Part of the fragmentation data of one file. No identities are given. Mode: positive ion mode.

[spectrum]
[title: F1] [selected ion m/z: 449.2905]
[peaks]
- 102.1284 ... 100.00
- 103.1318 ... 4.15
- 157.0846 ... 4.64
- 371.1648 ... 12.13

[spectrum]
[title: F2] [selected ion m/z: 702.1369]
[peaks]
- 57.0707 ... 12.32
- 102.1284 ... 73.68
- 116.0536 ... 6.42
- 172.1168 ... 5.76
- 184.0742 ... 100.00
- 371.1648 ... 9.25
- 445.3171 ... 4.32
- 489.3435 ... 5.20
- 533.3703 ... 6.20
- 577.3970 ... 6.34
- 621.4232 ... 6.70
- 665.4487 ... 7.53
- 685.4401 ... 9.66

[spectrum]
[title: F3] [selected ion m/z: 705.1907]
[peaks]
- 147.0665 ... 4.00
- 357.1497 ... 31.13
- 371.1648 ... 100.00
- 381.2990 ... 28.17
- 498.3148 ... 15.34
- 498.8159 ... 5.68
- 520.3285 ... 20.73
- 520.8289 ... 8.40
- 537.3932 ... 22.96
- 542.3406 ... 20.31
- 542.8425 ... 11.03
- 564.3533 ... 19.31
- 564.8563 ... 10.17
- 586.3674 ... 13.72
- 586.8700 ... 7.25
- 608.3811 ... 12.32
- 615.1476 ... 25.20

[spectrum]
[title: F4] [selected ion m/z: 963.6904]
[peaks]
- 59.0607 ... 4.85
- 102.1284 ... 100.00
- 103.1318 ... 4.15
- 157.0846 ... 4.64
- 371.1648 ... 12.55
- 445.3171 ... 5.87
- 489.3435 ... 7.06
- 533.3703 ... 8.42
- 577.3970 ... 8.60
- 621.4232 ... 9.09
- 665.4487 ... 10.22
- 685.4401 ... 12.27
- 709.4755 ... 10.11
- 753.5022 ... 5.63
- 871.5793 ... 13.43
- 877.7287 ... 22.38
- 903.7441 ... 42.94

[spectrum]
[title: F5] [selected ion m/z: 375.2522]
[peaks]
- 57.0707 ... 12.81
- 102.1284 ... 73.29
- 116.0535 ... 7.53
- 172.1168 ... 6.98
- 184.0741 ... 100.00
- 371.1648 ... 9.49

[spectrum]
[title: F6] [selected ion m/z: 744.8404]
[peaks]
- 59.0607 ... 4.97
- 90.9773 ... 4.41
- 102.1284 ... 100.00
- 103.1318 ... 4.10
- 157.0845 ... 4.74
- 371.1648 ... 12.95

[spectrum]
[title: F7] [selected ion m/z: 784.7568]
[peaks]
- 80.9486 ... 100.00
- 82.9457 ... 19.81
- 96.9225 ... 31.86
- 98.9198 ... 8.53
- 112.8963 ... 5.94
- 150.0148 ... 4.18
- 216.9246 ... 29.42
- 218.9217 ... 6.79
- 232.8985 ... 8.37

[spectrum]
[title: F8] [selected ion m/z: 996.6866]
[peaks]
- 102.1284 ... 73.29
- 184.0741 ... 100.00
- 445.3170 ... 4.39
- 489.3437 ... 5.27
- 533.3702 ... 6.29
- 577.3970 ... 6.54
- 621.4229 ... 6.58
- 665.4487 ... 7.24
- 685.4401 ... 8.93
- 709.4756 ... 6.90
- 753.5026 ... 5.94
- 797.5298 ... 4.34
- 871.5794 ... 9.71

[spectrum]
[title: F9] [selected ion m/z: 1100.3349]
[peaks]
- 59.0605 ... 8.65
- 90.9773 ... 11.05
- 107.9673 ... 5.77
- 158.9652 ... 8.57
- 357.1493 ... 7.15
- 371.1645 ... 31.15
- 471.1080 ... 7.22
- 537.3931 ... 6.13
- 701.5490 ... 5.74
- 703.5203 ... 5.78
- 780.5518 ... 6.39
- 782.5696 ... 27.32
- 803.6035 ... 17.91
- 808.5871 ... 8.84
- 839.7114 ... 7.12
- 877.7289 ... 51.42
- 903.7440 ... 100.00
- 1077.2734 ... 6.17

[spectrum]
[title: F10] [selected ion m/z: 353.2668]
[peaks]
- 57.0707 ... 13.29
- 102.1284 ... 74.46
- 116.0535 ... 8.45
- 172.1167 ... 8.36
- 184.0743 ... 100.00

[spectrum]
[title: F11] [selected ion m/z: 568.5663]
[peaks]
- 57.0707 ... 13.22
- 102.1284 ... 73.88
- 116.0535 ... 8.33
- 172.1167 ... 7.78
- 184.0742 ... 100.00
- 445.3169 ... 4.46
- 489.3436 ... 5.41
- 533.3704 ... 6.47

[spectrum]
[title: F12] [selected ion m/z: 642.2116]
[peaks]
- 57.0707 ... 13.22
- 102.1284 ... 73.88
- 116.0535 ... 8.33
- 172.1167 ... 7.78
- 184.0742 ... 100.00
- 371.1645 ... 10.04
- 445.3169 ... 4.46
- 489.3436 ... 5.41
- 533.3704 ... 6.47
- 577.3966 ... 6.48
- 621.4225 ... 6.87
